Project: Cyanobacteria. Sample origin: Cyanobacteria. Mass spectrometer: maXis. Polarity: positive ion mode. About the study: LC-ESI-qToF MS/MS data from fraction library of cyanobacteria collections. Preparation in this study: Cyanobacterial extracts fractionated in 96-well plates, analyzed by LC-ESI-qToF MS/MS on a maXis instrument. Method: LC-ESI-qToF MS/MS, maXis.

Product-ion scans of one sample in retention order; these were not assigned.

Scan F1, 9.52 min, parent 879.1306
172.116 17
471.105 100
472.106 22
473.102 56
474.104 11
475.097 7

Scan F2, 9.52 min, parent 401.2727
95.086 18
121.103 20
131.088 19
135.116 17
147.117 16
159.115 16
175.112 25
199.147 17
205.192 28
357.317 26
365.319 25
383.329 100
384.333 38
399.212 27

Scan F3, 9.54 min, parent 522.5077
137.061 46
167.011 47
227.188 48
251.077 48
256.137 51
270.316 65
313.295 51
373.301 54
380.347 51
383.327 67
384.336 60
484.251 46
488.829 48
520.321 100

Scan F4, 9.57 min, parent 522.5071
159.119 65
184.891 100
198.136 75
226.946 78
257.158 69
263.273 76
271.322 76
285.277 78
317.349 85
355.258 67
397.223 67
407.327 97
516.851 67
520.336 75

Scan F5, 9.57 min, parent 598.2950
133.101 27
232.144 33
247.132 28
287.017 29
512.075 28
585.480 31
587.411 27
587.914 27
588.919 33
595.379 37
595.602 43
595.911 100
596.320 44
596.383 73

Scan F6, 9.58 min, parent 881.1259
143.042 4
172.115 20
174.130 4
265.971 5
283.190 5
286.032 6
430.923 5
471.106 100
472.108 15
473.102 69
474.101 13
475.102 17
476.098 5
547.304 6

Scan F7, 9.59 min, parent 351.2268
160.128 8
191.124 11
217.122 8
218.176 14
226.948 8
291.265 24
291.318 9
293.216 8
305.132 8
331.305 12
337.310 9
349.181 100
349.266 12
349.303 9

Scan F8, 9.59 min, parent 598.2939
135.119 31
215.145 28
251.199 30
263.140 27
282.076 30
328.859 31
410.265 26
465.215 28
530.356 29
587.904 43
595.379 100
595.447 29
596.351 27
596.407 28

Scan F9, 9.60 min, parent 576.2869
223.148 42
232.984 44
270.198 48
303.299 44
333.847 43
371.168 50
438.265 46
521.352 45
566.884 48
573.437 54
573.832 53
573.897 100
574.401 54
574.435 83

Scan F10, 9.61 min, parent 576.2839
166.088 30
175.094 26
194.095 28
245.058 25
250.169 26
267.090 25
291.151 28
338.268 31
377.213 25
442.873 29
573.401 34
573.471 33
573.900 84
574.398 100

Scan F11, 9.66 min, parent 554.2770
133.106 27
155.105 31
226.946 28
254.148 27
341.334 28
377.214 39
543.370 67
543.873 59
544.382 49
550.628 61
551.352 100
551.893 56
552.360 35
552.397 69

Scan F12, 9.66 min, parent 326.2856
121.100 91
144.132 89
158.156 84
162.089 85
183.142 87
186.190 73
189.085 82
215.182 82
226.155 78
256.260 84
285.276 69
286.312 100
302.115 71
324.195 78

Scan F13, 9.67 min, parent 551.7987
133.090 42
153.050 37
185.143 47
215.179 35
221.149 51
223.172 38
273.078 36
301.137 40
346.876 37
417.223 37
464.260 41
503.009 35
543.368 100
544.875 35

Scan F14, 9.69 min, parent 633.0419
137.058 25
226.950 86
259.127 25
362.923 78
364.301 26
371.112 25
373.094 64
430.915 58
498.925 32
571.398 26
629.427 60
630.441 74
631.457 100
631.522 25

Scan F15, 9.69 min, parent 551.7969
115.114 97
128.141 79
144.077 86
210.119 98
226.948 84
254.137 100
259.165 84
265.965 81
289.131 79
290.120 81
371.105 84
420.726 77
496.509 79
518.828 82

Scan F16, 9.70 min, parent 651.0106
107.967 5
158.964 4
163.155 6
189.087 4
231.134 5
243.944 5
288.086 4
311.301 5
539.389 5
621.410 4
628.898 5
647.432 5
649.122 100
649.446 7

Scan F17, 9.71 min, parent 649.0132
133.067 34
158.971 34
188.839 37
207.040 34
247.097 30
275.163 35
362.926 38
379.910 35
431.321 37
432.324 49
447.901 32
645.433 68
646.436 100
647.426 79

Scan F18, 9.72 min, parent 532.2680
109.067 64
139.081 43
170.992 46
237.075 44
254.144 49
319.226 38
327.230 41
329.246 53
345.295 50
521.867 100
529.405 82
529.810 64
529.888 90
530.359 39

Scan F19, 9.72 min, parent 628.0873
223.063 56
224.064 26
225.043 26
266.999 17
281.051 30
285.008 31
297.082 27
299.060 29
355.070 62
356.071 24
371.101 100
372.101 66
373.098 21
445.120 35

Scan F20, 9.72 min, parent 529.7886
131.068 48
177.112 48
229.124 59
303.261 48
329.249 52
336.747 51
340.681 50
356.289 49
395.232 60
431.327 58
433.243 51
513.408 75
527.243 50
527.395 100

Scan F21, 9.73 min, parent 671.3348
203.106 32
243.099 44
259.131 41
275.125 56
311.289 39
341.171 29
457.332 100
458.330 60
517.349 47
607.393 34
639.422 70
640.423 37
668.621 39
669.435 47

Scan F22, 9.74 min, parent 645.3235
173.136 13
175.074 26
275.126 15
339.188 13
373.194 14
428.302 13
431.315 100
432.319 23
459.309 14
513.353 13
558.255 12
561.327 14
628.421 15
643.413 54

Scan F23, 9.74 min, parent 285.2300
103.077 55
121.104 52
135.111 47
144.981 53
149.136 95
153.164 59
158.192 46
167.145 93
182.156 49
187.169 81
191.198 53
196.186 57
215.200 100
229.216 65

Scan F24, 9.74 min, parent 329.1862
103.072 24
119.085 23
182.161 27
193.002 25
224.214 29
267.273 24
268.213 25
268.268 29
285.276 71
286.284 100
287.283 24
291.111 27
298.275 25
327.104 28

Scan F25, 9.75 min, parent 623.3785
277.179 58
293.171 50
391.284 49
429.300 50
433.326 53
433.372 48
451.343 77
452.346 53
475.334 79
513.362 66
549.412 100
550.407 67
621.312 49
621.408 92

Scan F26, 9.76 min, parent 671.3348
177.088 39
189.086 68
243.099 73
244.103 29
245.115 31
259.129 35
275.126 100
283.265 31
285.142 34
329.237 36
341.171 70
360.325 33
457.330 100
458.334 40

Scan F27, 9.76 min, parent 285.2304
103.077 87
117.093 46
139.114 48
153.129 42
154.964 52
181.160 85
187.169 43
201.188 100
202.189 45
209.190 49
215.942 44
243.233 49
247.244 47
283.287 43

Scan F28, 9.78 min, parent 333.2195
82.110 75
111.009 69
129.988 74
139.113 71
151.143 62
177.135 54
183.123 62
189.164 56
274.876 62
309.908 65
317.210 56
331.112 81
331.207 100
331.245 56

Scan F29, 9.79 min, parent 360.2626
107.083 75
149.022 67
226.953 59
238.156 70
286.309 75
290.140 72
313.196 69
317.213 100
320.219 59
321.209 61
340.181 56
343.207 48
358.313 70

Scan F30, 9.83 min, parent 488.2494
135.002 72
144.072 77
155.100 68
288.255 67
294.942 71
336.247 67
351.194 68
355.262 68
356.263 68
407.376 76
449.378 77
478.339 75
485.366 97
485.791 100

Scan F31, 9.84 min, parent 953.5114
161.133 67
162.094 62
207.103 68
212.111 57
265.969 62
294.932 54
363.223 100
376.240 69
468.123 62
491.145 57
689.415 77
709.816 57
836.638 75
949.680 94

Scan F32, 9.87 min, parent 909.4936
150.054 60
158.961 64
226.949 96
243.939 63
265.982 67
288.185 80
294.971 64
304.976 100
449.190 65
452.219 63
508.575 73
551.422 64
776.445 72
905.681 68

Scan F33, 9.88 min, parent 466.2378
146.121 37
155.108 36
223.145 42
243.944 45
276.162 48
423.265 38
423.323 56
438.365 41
463.185 37
463.282 100
463.776 80
464.287 66
464.325 46
464.385 62

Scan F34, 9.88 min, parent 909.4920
191.110 45
226.950 100
270.980 41
294.941 48
305.097 44
323.056 46
430.914 47
469.300 42
498.894 70
508.586 60
511.277 47
523.596 50
547.210 41
554.384 43

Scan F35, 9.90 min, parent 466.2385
158.963 28
171.099 33
191.175 29
226.945 54
269.217 32
314.246 28
330.180 29
379.454 28
407.327 27
427.290 34
431.244 28
463.298 49
463.776 100
464.304 44

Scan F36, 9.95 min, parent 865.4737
146.110 78
158.991 76
226.953 100
228.104 88
229.127 78
244.109 81
312.074 86
320.869 85
329.245 86
473.098 76
502.341 90
647.600 78
822.516 81
862.560 92

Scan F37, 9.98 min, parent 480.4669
138.057 51
165.129 62
186.049 65
213.043 52
257.301 58
303.268 52
361.281 53
411.117 58
441.229 52
441.311 56
441.341 100
446.377 57
461.389 53
477.408 61

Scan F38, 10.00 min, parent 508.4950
156.071 34
256.297 37
270.320 45
415.815 31
437.235 42
441.291 43
442.865 34
465.337 100
466.337 38
478.279 31
489.059 30
492.559 36
500.367 31
505.330 43

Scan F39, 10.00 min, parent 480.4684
117.074 69
228.270 83
254.294 100
262.924 76
282.260 79
303.168 76
349.167 76
364.234 71
386.348 78
433.360 83
437.338 76
438.212 76
442.325 84
465.334 84

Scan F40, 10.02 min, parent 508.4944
149.093 59
172.100 65
268.298 59
270.318 100
303.268 69
356.914 62
428.370 57
442.320 77
465.341 89
471.105 76
474.310 61
486.202 65
499.353 61
506.326 61

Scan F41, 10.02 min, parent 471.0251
116.053 86
129.145 27
141.076 29
143.090 38
172.115 100
200.950 43
256.032 34
265.966 28
341.295 29
356.275 28
403.314 28
407.377 30
468.244 31
469.303 62

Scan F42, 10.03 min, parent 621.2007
127.100 22
150.132 21
233.118 20
352.891 27
460.220 30
487.260 28
517.300 19
533.252 46
561.284 100
562.282 48
563.287 19
593.277 19
619.391 27
619.436 23

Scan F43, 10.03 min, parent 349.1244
160.132 24
179.088 38
306.897 31
313.289 24
346.239 25
347.152 25
347.215 37
347.260 51
347.292 100

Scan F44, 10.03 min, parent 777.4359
123.039 61
129.990 58
226.947 61
243.954 78
302.247 58
336.215 58
385.236 73
403.350 61
413.272 100
414.269 60
515.300 61
608.909 62
660.384 59
773.472 56

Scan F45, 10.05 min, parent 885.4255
413.264 35
414.266 13
473.103 5
494.564 6
495.299 100
496.301 23
497.307 12

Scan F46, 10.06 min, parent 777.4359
121.104 27
162.105 28
171.011 31
226.952 40
247.097 30
307.141 35
333.280 26
385.234 30
389.242 27
390.260 31
391.258 32
413.266 100
495.310 28
574.934 25

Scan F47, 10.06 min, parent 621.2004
130.165 7
150.127 100
155.108 9
158.962 8
250.166 9
349.304 8
440.915 8
533.247 7
550.241 8
557.241 8
593.311 9
618.422 7
619.388 16
619.495 12

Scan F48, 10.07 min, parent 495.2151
107.069 27
108.076 28
145.017 22
167.034 24
177.115 22
225.043 24
226.949 100
357.279 40
358.280 23
381.081 22
415.265 39
432.386 24
455.119 38
493.380 22

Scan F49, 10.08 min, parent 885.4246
158.962 6
233.978 5
298.859 5
403.266 6
413.263 31
414.266 16
455.277 4
473.102 5
494.566 9
495.298 100
495.565 13
496.302 39
497.300 15
883.512 4

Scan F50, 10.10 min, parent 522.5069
120.085 50
156.992 66
266.034 54
270.320 100
271.111 57
350.119 51
403.250 50
411.209 57
435.391 50
452.376 56
455.270 54
479.398 52
494.056 51
518.371 50

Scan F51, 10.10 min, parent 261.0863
119.045 62
136.965 68
180.943 57
195.968 75
243.168 89
259.075 100
259.131 51
259.287 66

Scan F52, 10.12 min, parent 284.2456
97.100 75
106.870 100
132.984 70
142.116 73
173.062 75
187.079 70
213.196 80
226.179 76
229.146 88
236.977 78
257.978 83
267.171 80
270.261 83
282.139 75

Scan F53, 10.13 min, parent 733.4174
133.092 57
153.055 65
158.971 52
226.954 100
242.928 54
256.982 53
315.194 63
332.217 54
351.222 57
665.436 85
669.434 80
707.783 66
730.459 70
731.308 60

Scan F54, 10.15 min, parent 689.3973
156.983 39
208.033 46
230.929 37
233.045 36
259.121 36
294.942 40
351.145 41
395.809 41
555.374 36
648.351 44
685.448 37
686.436 100
687.323 43
687.388 39

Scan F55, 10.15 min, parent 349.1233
116.104 68
153.100 72
157.147 63
182.054 66
186.098 55
226.967 100
260.892 60
329.264 71
346.154 77
347.111 83
347.139 49
347.178 65
347.262 69
347.297 58

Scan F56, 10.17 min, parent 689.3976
158.962 100
211.075 52
245.111 59
301.061 53
357.192 48
362.931 51
453.833 57
473.924 48
487.401 49
583.402 49
625.426 51
635.469 48
679.426 53
686.455 64

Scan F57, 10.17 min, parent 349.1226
90.979 98
151.026 100
208.208 70
267.149 62
311.158 62
347.165 80
347.255 80

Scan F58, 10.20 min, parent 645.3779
333.244 36
333.278 100
344.228 57
367.111 36
391.288 39
420.282 36
471.102 41
472.102 41
511.909 37
631.883 43
643.193 36
643.359 52
643.416 52
643.454 39

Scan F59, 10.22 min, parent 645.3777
133.104 48
163.151 48
209.114 49
267.283 50
333.277 100
440.962 48
543.328 51
555.342 50
600.445 49
610.424 52
615.415 55
643.289 72
643.369 51
643.419 86

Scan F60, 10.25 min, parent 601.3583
103.076 46
108.089 41
136.110 55
226.946 100
245.078 42
246.120 40
321.170 70
425.337 39
517.381 38
535.250 39
567.384 38
598.421 47
599.463 38
601.363 60

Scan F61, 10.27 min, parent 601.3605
130.996 35
226.952 92
320.320 48
362.967 32
412.240 32
421.761 39
428.268 32
430.908 41
598.393 100
598.895 43
599.256 35
599.359 53
599.431 44
599.445 39

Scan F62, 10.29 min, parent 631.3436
158.960 27
165.055 24
171.115 24
188.110 24
226.951 100
243.133 30
362.927 89
430.913 56
499.377 39
500.380 26
613.438 47
628.896 40
629.440 28
629.507 25

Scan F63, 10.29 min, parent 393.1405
147.121 59
149.033 84
151.073 59
158.969 84
159.117 64
166.083 88
172.118 74
262.908 61
279.053 65
297.276 64
333.277 74
336.241 80
391.194 65
391.309 100

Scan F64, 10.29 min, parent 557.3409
183.121 68
198.111 72
219.068 71
248.140 72
280.088 88
283.975 67
374.911 65
497.288 68
554.309 99
554.432 80
554.606 75
554.861 78
555.290 100
555.382 80

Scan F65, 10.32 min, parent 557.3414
150.129 23
158.965 23
201.145 24
352.898 50
371.244 25
395.322 27
425.156 28
520.314 26
552.410 23
553.891 23
554.048 31
554.370 100
555.321 33
555.382 36

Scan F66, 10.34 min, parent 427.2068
171.120 18
199.148 14
226.950 100
311.288 27
357.142 17
367.226 33
368.223 22
383.370 15
385.352 12
393.357 39
411.356 60
424.487 52
425.343 16
425.488 22

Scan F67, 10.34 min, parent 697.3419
226.951 55
235.129 100
236.133 47
275.134 34
287.298 38
311.291 45
312.290 36
319.189 39
351.230 44
362.925 46
402.304 38
411.243 38
694.109 38
695.122 43

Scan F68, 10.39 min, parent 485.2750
109.066 57
141.166 62
219.062 65
226.113 69
226.952 100
342.263 62
357.114 59
359.227 60
371.229 57
421.348 72
441.295 67
482.277 54
483.330 77
483.521 78

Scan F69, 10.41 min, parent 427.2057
158.965 14
160.155 8
226.951 92
244.222 10
357.146 9
367.222 16
385.231 10
409.328 10
415.049 11
424.482 31
425.357 100
425.429 9
425.490 17
427.204 11

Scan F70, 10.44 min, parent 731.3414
226.952 22
275.155 13
361.198 100
362.206 12
363.223 10
417.257 66
441.293 12
627.415 14
628.426 10
727.467 15
727.973 14
728.465 44
728.994 23
729.471 17

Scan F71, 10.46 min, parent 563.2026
158.963 23
226.953 73
235.132 73
362.926 100
430.909 33
435.255 30
447.213 29
507.276 25
535.299 40
537.307 17
547.390 24
560.394 24
561.307 40
561.394 53

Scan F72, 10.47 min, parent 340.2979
129.053 100
134.999 75
189.113 80
191.992 77
200.193 73
264.162 95
292.166 63

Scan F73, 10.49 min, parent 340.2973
160.135 71
177.078 78
227.052 92
299.111 78
301.208 71
326.178 76
327.174 100
337.082 92
338.252 78
338.329 71

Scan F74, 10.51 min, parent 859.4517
147.115 7
159.120 7
172.117 7
201.976 6
226.953 21
310.125 7
315.158 8
331.225 7
363.184 6
364.262 8
439.283 7
441.296 100
442.300 52
443.301 12

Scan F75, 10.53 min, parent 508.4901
240.270 19
265.173 20
306.902 27
327.203 22
375.256 19
377.267 20
437.227 21
441.299 100
442.300 47
465.178 25
465.369 18
466.371 21
505.302 19
506.336 38

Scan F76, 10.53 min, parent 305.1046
105.072 64
112.075 75
163.149 58
183.206 77
196.126 57
212.240 100
228.178 57
249.152 74
303.105 42
303.135 72
303.190 54

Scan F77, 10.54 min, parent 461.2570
149.026 44
158.963 74
226.945 36
353.268 34
365.349 37
393.217 66
414.264 37
422.045 35
428.216 34
443.330 100
444.334 72
459.180 54
459.330 55
459.375 35

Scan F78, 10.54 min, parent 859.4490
226.950 5
315.157 4
441.298 100
442.301 30
443.304 8
857.623 4

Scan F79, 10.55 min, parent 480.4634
171.095 5
185.128 6
209.043 6
252.113 6
266.175 6
315.151 10
359.126 5
381.200 8
437.298 5
441.297 100
442.005 8
442.300 15
459.325 8
477.310 5

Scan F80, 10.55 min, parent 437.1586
123.044 29
179.108 26
189.015 32
226.956 22
269.131 23
300.975 28
367.170 27
371.169 35
419.461 23
434.287 73
434.333 27
434.378 24
435.248 45
435.290 100

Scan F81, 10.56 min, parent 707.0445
226.949 100
356.072 38
357.070 35
371.101 63
372.103 55
373.098 44
429.094 38
430.919 45
431.087 31
445.118 46
446.125 65
447.117 81
448.128 38
705.498 34

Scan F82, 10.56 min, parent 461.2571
134.096 49
148.970 38
149.145 41
158.959 69
171.035 43
256.964 100
287.157 48
305.301 39
352.169 39
367.010 53
377.186 40
393.208 67
443.315 63
459.378 40

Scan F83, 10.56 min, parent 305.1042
69.947 50
128.126 67
158.964 53
263.148 47
303.104 100
303.227 49
303.291 81

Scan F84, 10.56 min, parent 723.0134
158.962 100
247.127 43
250.145 40
252.878 39
272.196 42
284.170 39
297.071 43
394.236 40
498.917 41
600.374 47
657.365 39
682.489 41
685.433 39
719.522 48

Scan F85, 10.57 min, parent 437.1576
167.092 45
184.890 41
228.271 38
267.280 39
282.325 45
300.971 37
303.260 37
403.373 40
408.710 51
434.246 50
434.284 100
435.230 43
435.289 82
435.335 51

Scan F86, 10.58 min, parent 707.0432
226.954 86
269.004 50
297.087 60
299.059 57
371.103 100
372.107 74
373.098 64
430.908 53
431.078 46
447.123 73
567.913 57
703.431 47
705.411 46
705.513 70

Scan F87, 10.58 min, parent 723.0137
150.126 31
158.965 35
217.102 34
226.094 32
226.952 100
364.927 35
379.919 49
452.180 35
515.893 41
547.419 36
582.387 34
667.630 35
685.444 41
708.879 35

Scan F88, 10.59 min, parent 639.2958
184.104 34
196.115 43
226.948 37
246.155 47
247.133 36
252.895 40
283.261 100
310.318 44
380.234 37
394.272 41
474.330 35
569.322 55
572.270 35
636.499 37

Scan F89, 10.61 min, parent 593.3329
155.072 35
173.078 100
223.132 30
237.138 36
256.952 31
285.228 30
320.863 29
379.250 55
423.191 40
519.362 45
525.286 94
532.787 33
590.440 82
591.436 40

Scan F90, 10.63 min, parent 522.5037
184.889 50
207.097 54
369.883 48
388.870 47
441.297 72
442.307 100
478.325 55
503.385 56
519.311 49
519.432 48
520.315 60
520.386 99
520.578 59
520.816 47

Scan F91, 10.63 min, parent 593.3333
107.087 40
155.033 41
173.081 100
233.183 50
347.257 49
379.237 42
519.356 86
520.357 54
525.291 40
526.294 50
570.030 39
573.389 47
590.856 40
591.372 40
